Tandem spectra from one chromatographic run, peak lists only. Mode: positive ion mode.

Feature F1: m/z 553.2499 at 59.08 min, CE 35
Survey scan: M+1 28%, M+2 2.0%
373.312 | 100
374.279 | 23

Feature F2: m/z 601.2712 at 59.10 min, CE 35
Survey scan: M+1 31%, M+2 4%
583.299 | 100
453.344 | 63
582.529 | 21
421.308 | 14
471.367 | 13
507.276 | 12
551.459 | 10
452.532 | 9
565.378 | 6
470.747 | 6
349.303 | 6
525.439 | 5
403.341 | 5
569.281 | 5
273.207 | 4
277.227 | 4
291.322 | 4
550.821 | 4
435.397 | 3
323.343 | 3
241.220 | 3

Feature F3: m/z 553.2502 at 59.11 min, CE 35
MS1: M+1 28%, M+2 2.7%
373.300 | 100

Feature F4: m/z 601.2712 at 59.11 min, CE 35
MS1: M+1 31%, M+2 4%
583.256 | 100
584.331 | 74
453.294 | 54
454.293 | 39
471.213 | 17
551.283 | 12
421.301 | 12
472.295 | 12
552.330 | 9
507.246 | 8
422.343 | 7
277.122 | 7
525.303 | 6
566.365 | 6
565.355 | 6
508.344 | 5
349.197 | 5
569.128 | 5
403.296 | 4
323.194 | 4
526.393 | 4
291.209 | 4
273.224 | 4
241.236 | 3
570.368 | 3

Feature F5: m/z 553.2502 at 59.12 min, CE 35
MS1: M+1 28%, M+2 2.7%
373.328 | 100
374.280 | 23

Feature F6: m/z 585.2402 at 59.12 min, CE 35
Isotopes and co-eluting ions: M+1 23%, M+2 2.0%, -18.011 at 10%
567.365 | 100
437.263 | 84
309.144 | 42
455.311 | 39
327.023 | 36
566.277 | 22
541.391 | 20
509.273 | 16
291.121 | 13
454.385 | 12
275.189 | 12
419.182 | 10
277.088 | 9
301.293 | 8
289.193 | 7
549.333 | 7
552.388 | 7
326.186 | 7
179.020 | 7
257.114 | 6
508.452 | 6
311.211 | 6
491.336 | 6
307.913 | 6
473.239 | 5
405.376 | 5
521.279 | 3
387.401 | 3

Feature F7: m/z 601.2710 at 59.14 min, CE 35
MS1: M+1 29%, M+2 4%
583.297 | 100
453.296 | 70
582.526 | 22
421.271 | 16
471.341 | 15
551.366 | 13
507.248 | 11
565.362 | 7
349.270 | 7
452.269 | 6
403.372 | 5
525.394 | 5
291.176 | 5
273.177 | 5
277.156 | 4
323.319 | 4
569.367 | 3
241.211 | 3
367.365 | 3
435.305 | 3

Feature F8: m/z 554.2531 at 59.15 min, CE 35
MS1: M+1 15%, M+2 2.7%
373.307 | 100
374.318 | 23

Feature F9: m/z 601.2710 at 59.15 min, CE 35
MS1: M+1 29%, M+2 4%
583.267 | 100
584.330 | 72
453.287 | 62
454.299 | 36
471.268 | 21
421.317 | 14
551.287 | 9
422.350 | 9
507.251 | 8
472.281 | 8
552.318 | 8
508.420 | 8
277.140 | 7
349.216 | 6
525.360 | 6
565.419 | 5
566.416 | 5
291.107 | 4
526.370 | 4
439.215 | 4
241.173 | 4
569.301 | 4
403.356 | 3
323.252 | 3

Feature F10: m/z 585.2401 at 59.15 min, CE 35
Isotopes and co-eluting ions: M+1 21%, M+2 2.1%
437.240 | 100
567.365 | 75
455.272 | 47
308.999 | 43
566.702 | 43
327.155 | 40
541.434 | 19
509.310 | 16
436.509 | 14
277.159 | 10
275.214 | 9
454.160 | 9
419.256 | 9
291.171 | 9
508.474 | 6
549.338 | 6
257.124 | 6
552.281 | 6
301.271 | 6
326.106 | 6
178.900 | 5
311.157 | 4
289.229 | 4
473.287 | 4
399.303 | 4
351.232 | 4
503.341 | 3
181.111 | 3

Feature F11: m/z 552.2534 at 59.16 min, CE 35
373.323 | 100

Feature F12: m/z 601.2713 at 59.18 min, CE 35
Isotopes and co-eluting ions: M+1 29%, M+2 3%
583.297 | 100
453.250 | 75
582.417 | 16
471.412 | 15
421.328 | 13
551.392 | 12
507.253 | 9
565.380 | 7
349.304 | 6
403.333 | 6
277.225 | 5
273.253 | 5
291.272 | 4
525.498 | 4
569.227 | 4
323.330 | 3
367.398 | 3
470.567 | 3

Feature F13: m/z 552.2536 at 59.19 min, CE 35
373.339 | 100
372.451 | 48

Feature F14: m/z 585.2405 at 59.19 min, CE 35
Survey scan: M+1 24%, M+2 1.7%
437.273 | 100
567.356 | 50
455.284 | 27
309.116 | 24
541.291 | 16
327.104 | 16
509.367 | 14
566.413 | 13
454.508 | 10
436.364 | 10
277.132 | 8
275.214 | 7
291.171 | 7
419.334 | 6
179.003 | 5
301.293 | 4
351.239 | 4
552.369 | 4
549.400 | 4
311.140 | 4
473.122 | 3
326.102 | 3

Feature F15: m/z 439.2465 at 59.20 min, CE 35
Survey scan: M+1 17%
421.264 | 100
293.226 | 84
303.315 | 7
275.224 | 6
393.366 | 5
263.192 | 5
245.270 | 4
321.248 | 4
391.286 | 3
395.269 | 3

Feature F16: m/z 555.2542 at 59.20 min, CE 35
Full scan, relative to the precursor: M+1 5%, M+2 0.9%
374.357 | 100
373.440 | 62
375.326 | 16

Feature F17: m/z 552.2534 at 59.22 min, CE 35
373.314 | 100

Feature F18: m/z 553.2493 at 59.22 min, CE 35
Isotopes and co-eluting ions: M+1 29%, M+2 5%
374.309 | 100
373.372 | 53
375.361 | 18

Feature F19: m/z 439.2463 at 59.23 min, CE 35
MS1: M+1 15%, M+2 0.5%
421.272 | 100
293.225 | 88
393.406 | 6
303.307 | 6
321.286 | 6
263.150 | 5
275.297 | 5
391.223 | 5
395.456 | 4

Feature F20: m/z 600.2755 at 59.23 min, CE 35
582.214 | 100
452.310 | 41
453.315 | 18
470.168 | 11
420.349 | 9
550.310 | 9
506.364 | 5
471.188 | 5
564.247 | 4
524.553 | 4
403.382 | 4
323.171 | 3
402.379 | 3
291.226 | 3
507.222 | 3

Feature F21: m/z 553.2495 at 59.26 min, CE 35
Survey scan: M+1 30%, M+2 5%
374.300 | 100
373.368 | 54
375.317 | 17

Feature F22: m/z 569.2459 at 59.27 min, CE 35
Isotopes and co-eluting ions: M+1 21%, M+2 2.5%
421.294 | 100
551.332 | 43
439.150 | 23
277.250 | 13
550.445 | 10
493.330 | 9
438.290 | 9
389.374 | 9
181.095 | 4
261.259 | 4
475.367 | 4
311.121 | 3
403.208 | 3

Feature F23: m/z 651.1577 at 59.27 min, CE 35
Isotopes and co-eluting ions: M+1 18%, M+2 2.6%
271.062 | 100
521.244 | 75
519.126 | 62
575.441 | 16
520.407 | 9
633.415 | 9
503.352 | 8
565.251 | 6
433.098 | 5
317.207 | 4
373.268 | 4
263.122 | 4
445.293 | 4
574.588 | 4
551.242 | 3
475.098 | 3

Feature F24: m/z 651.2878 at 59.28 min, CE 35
271.100 | 100
521.322 | 83
519.126 | 63
575.266 | 20
520.471 | 13
633.357 | 12
503.344 | 8
565.203 | 7
445.082 | 6
433.176 | 5
475.240 | 4
373.168 | 4
317.188 | 4

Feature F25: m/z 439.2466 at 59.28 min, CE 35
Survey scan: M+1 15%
421.250 | 100
293.207 | 81
395.372 | 8
303.246 | 6
364.994 | 4
393.408 | 4
263.069 | 4
374.070 | 3
391.317 | 3
209.146 | 3

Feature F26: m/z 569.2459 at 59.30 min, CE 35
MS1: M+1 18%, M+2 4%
421.260 | 100
551.244 | 58
439.316 | 23
277.091 | 16
389.341 | 15
420.266 | 11
550.403 | 10
493.190 | 10
403.376 | 6
180.993 | 6
261.215 | 6
507.314 | 5
311.191 | 4

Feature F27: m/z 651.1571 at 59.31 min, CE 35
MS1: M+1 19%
271.060 | 100
519.144 | 61
521.374 | 60
575.460 | 16
520.538 | 11
633.458 | 8
565.119 | 7
503.332 | 7
373.261 | 6
433.205 | 5
475.258 | 5
445.260 | 5
632.435 | 4
502.314 | 3

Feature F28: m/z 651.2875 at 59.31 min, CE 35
271.082 | 100
519.143 | 71
521.247 | 71
575.433 | 18
520.416 | 11
503.383 | 9
633.381 | 9
565.116 | 7
445.199 | 6
317.190 | 6
433.224 | 4
373.194 | 4
475.258 | 4
574.332 | 3
403.230 | 3

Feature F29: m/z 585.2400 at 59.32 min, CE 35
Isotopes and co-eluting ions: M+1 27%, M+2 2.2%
437.217 | 100
567.286 | 43
455.166 | 36
438.275 | 24
541.328 | 24
509.263 | 15
568.337 | 13
277.132 | 11
456.269 | 9
309.191 | 8
419.343 | 6
510.231 | 6
326.997 | 5
542.448 | 5
311.185 | 4
291.210 | 3
301.181 | 3
549.358 | 3

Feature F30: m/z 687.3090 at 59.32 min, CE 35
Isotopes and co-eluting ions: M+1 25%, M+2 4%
669.269 | 100

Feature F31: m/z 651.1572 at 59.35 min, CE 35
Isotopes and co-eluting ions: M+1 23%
271.071 | 100
519.163 | 65
521.316 | 40
520.684 | 11
575.432 | 11
633.337 | 7
565.181 | 6
503.385 | 5
433.176 | 5
475.301 | 4
445.184 | 3

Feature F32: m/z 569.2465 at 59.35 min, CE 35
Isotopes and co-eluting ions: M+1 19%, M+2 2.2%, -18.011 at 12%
421.172 | 100
551.283 | 85
550.503 | 32
439.251 | 26
389.204 | 20
277.158 | 12
507.325 | 10
261.211 | 9
438.334 | 9
493.382 | 7
403.253 | 7
475.364 | 7
259.267 | 5
311.169 | 4
531.467 | 4
560.527 | 4
181.031 | 3

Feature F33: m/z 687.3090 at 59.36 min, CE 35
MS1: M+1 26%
669.430 | 100
668.484 | 18

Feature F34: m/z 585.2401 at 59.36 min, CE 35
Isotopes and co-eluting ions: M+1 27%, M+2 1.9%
437.232 | 100
567.289 | 51
455.180 | 35
541.317 | 32
438.218 | 27
568.354 | 15
509.227 | 15
277.042 | 12
542.401 | 10
309.010 | 10
456.234 | 8
327.026 | 7
419.420 | 5
510.240 | 5
311.123 | 5
291.147 | 4
301.283 | 4
523.410 | 4
275.321 | 3
351.174 | 3
549.249 | 3

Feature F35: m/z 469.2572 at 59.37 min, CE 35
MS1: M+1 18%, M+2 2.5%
451.271 | 100
367.248 | 25
319.162 | 22
301.233 | 20
291.273 | 15
217.131 | 8
161.078 | 4
433.381 | 3

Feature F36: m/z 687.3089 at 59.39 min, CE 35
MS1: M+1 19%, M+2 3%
669.362 | 100
651.379 | 4

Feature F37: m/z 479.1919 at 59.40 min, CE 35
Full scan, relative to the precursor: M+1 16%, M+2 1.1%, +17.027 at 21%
461.474 | 100
460.778 | 90
469.999 | 34
470.951 | 28
375.196 | 28
428.262 | 27
283.186 | 18
347.239 | 17
413.972 | 16
285.103 | 16
161.052 | 16
330.224 | 16
417.074 | 13
349.244 | 13
231.018 | 13
433.018 | 13
207.115 | 13
415.111 | 12
465.209 | 11
167.186 | 11
333.290 | 11
345.380 | 11
289.261 | 10
405.142 | 10
451.251 | 9
391.235 | 9
353.325 | 9
442.934 | 9

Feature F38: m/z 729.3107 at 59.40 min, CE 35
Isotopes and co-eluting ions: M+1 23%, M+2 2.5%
711.379 | 100
419.357 | 78
581.374 | 66
599.410 | 48
710.297 | 31
598.483 | 30
580.388 | 12
401.392 | 11
653.360 | 11
373.276 | 11
697.590 | 7
567.192 | 7
418.699 | 5
693.311 | 5
668.486 | 4
341.123 | 4
552.325 | 4
391.232 | 4
541.393 | 4
682.777 | 4
657.652 | 4
700.379 | 3
709.689 | 3
549.431 | 3
451.139 | 3

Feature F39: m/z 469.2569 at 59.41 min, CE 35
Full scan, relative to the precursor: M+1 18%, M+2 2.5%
451.267 | 100
367.259 | 28
301.298 | 20
319.181 | 18
291.323 | 14
217.224 | 11
189.216 | 4
337.307 | 4
273.188 | 3

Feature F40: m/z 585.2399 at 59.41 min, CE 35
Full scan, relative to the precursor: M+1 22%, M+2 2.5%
437.235 | 100
567.269 | 66
541.364 | 49
455.173 | 45
438.285 | 32
568.308 | 26
509.357 | 23
456.307 | 16
542.447 | 14
327.103 | 12
309.238 | 10
277.227 | 10
301.229 | 10
291.124 | 9
311.150 | 7
523.281 | 7
275.226 | 7
473.303 | 6
419.410 | 6
549.294 | 4
510.262 | 4
351.366 | 3

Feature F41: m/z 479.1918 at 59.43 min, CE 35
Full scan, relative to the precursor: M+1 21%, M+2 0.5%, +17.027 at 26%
461.344 | 100
231.126 | 19
414.019 | 19
331.193 | 16
469.980 | 12
353.231 | 10
329.385 | 9
417.400 | 9
374.881 | 9
207.099 | 8
433.360 | 8
363.200 | 6
179.080 | 6
325.267 | 6
448.428 | 6
419.147 | 6
395.285 | 6
359.097 | 5
324.290 | 5
315.254 | 5
443.317 | 5
348.060 | 5
317.219 | 5
435.352 | 4
418.134 | 4
451.462 | 4
299.317 | 4
421.430 | 4

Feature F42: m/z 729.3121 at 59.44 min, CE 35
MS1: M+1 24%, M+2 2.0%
711.317 | 100
581.388 | 69
710.620 | 46
419.283 | 44
599.377 | 33
598.214 | 12
580.282 | 11
401.053 | 8
635.344 | 6
477.462 | 6
653.338 | 5
373.407 | 5
562.853 | 4
499.469 | 3
549.331 | 3
418.160 | 3

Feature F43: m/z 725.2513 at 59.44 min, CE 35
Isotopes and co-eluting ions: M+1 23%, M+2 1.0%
467.323 | 100
665.437 | 80
549.388 | 67
319.278 | 39
649.425 | 31
707.417 | 30
595.408 | 20
403.323 | 19
697.517 | 19
664.641 | 17
681.299 | 14
621.308 | 13
679.441 | 13
291.306 | 12
577.388 | 12
661.467 | 11
696.813 | 9
631.346 | 9
466.486 | 8
465.190 | 7
517.200 | 6
689.335 | 6
648.315 | 6
468.307 | 6
603.444 | 6
419.366 | 6
666.539 | 6
678.378 | 5

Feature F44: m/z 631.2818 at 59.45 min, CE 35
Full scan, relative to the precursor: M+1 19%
599.235 | 100
613.259 | 8

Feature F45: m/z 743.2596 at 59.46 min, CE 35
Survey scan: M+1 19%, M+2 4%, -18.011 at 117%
725.259 | 100
595.362 | 82
613.311 | 63
568.320 | 50
724.397 | 25
667.411 | 21
433.319 | 17
707.161 | 14
612.497 | 14
594.281 | 13
569.332 | 10
567.323 | 9
577.177 | 9
343.194 | 6
524.330 | 5
509.294 | 4
435.368 | 3

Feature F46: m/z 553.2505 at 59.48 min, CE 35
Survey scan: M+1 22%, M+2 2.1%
373.271 | 100

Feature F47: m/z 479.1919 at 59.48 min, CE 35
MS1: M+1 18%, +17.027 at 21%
461.330 | 100
451.739 | 77
331.244 | 75
231.223 | 67
388.375 | 50
460.361 | 46
463.134 | 44
434.498 | 43
429.368 | 39
283.188 | 39
305.086 | 35
435.528 | 33
348.209 | 31
375.779 | 29
470.522 | 29
252.995 | 25
317.110 | 25
187.027 | 23
433.071 | 23
395.174 | 21
236.247 | 21
341.809 | 21
338.213 | 21
419.511 | 19
343.250 | 19
291.137 | 19
443.112 | 19
464.256 | 17

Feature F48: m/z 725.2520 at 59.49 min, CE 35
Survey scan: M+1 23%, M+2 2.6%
467.254 | 100
665.436 | 67
319.253 | 52
549.329 | 50
707.380 | 27
649.411 | 27
403.306 | 23
595.482 | 20
697.437 | 19
679.425 | 17
661.427 | 11
706.572 | 10
407.346 | 9
449.363 | 9
666.361 | 8
681.354 | 8
577.448 | 8
648.698 | 8
559.336 | 7
291.163 | 7
419.349 | 7
548.353 | 7
664.268 | 7
465.344 | 6
447.236 | 6
631.378 | 5
594.771 | 5
531.408 | 5

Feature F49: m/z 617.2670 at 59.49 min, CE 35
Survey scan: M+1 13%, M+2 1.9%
599.208 | 100
469.317 | 41
487.215 | 36
359.192 | 16
457.171 | 11
541.294 | 10
489.272 | 10
567.363 | 9
585.376 | 8
437.229 | 6
455.260 | 5
470.690 | 4
383.063 | 3

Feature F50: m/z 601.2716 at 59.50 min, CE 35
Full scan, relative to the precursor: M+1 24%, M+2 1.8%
584.336 | 100
454.405 | 20
583.244 | 18
552.348 | 9
453.420 | 9
291.278 | 6
570.442 | 5
472.174 | 5
422.273 | 4
566.261 | 4
435.331 | 4
471.210 | 3
592.952 | 3
526.354 | 3
421.339 | 3
508.353 | 3

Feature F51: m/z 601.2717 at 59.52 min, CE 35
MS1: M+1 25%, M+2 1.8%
583.269 | 100
453.366 | 29
291.249 | 24
569.242 | 12
471.243 | 9
551.360 | 8
582.545 | 8
421.315 | 7
525.329 | 5
565.374 | 4
277.109 | 4
435.198 | 4
507.276 | 4

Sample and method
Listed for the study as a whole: Petroselinum crispum, blank sample
Instrument: LTQ-FT (Thermo Fisher Scientific)
Run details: tissue: root; cultivar: Paramount; organism: Petroselinum crispum; treatment: cultivation shelf grown, 15N labeled
Project: LC-MS analysis of parsley
Accession: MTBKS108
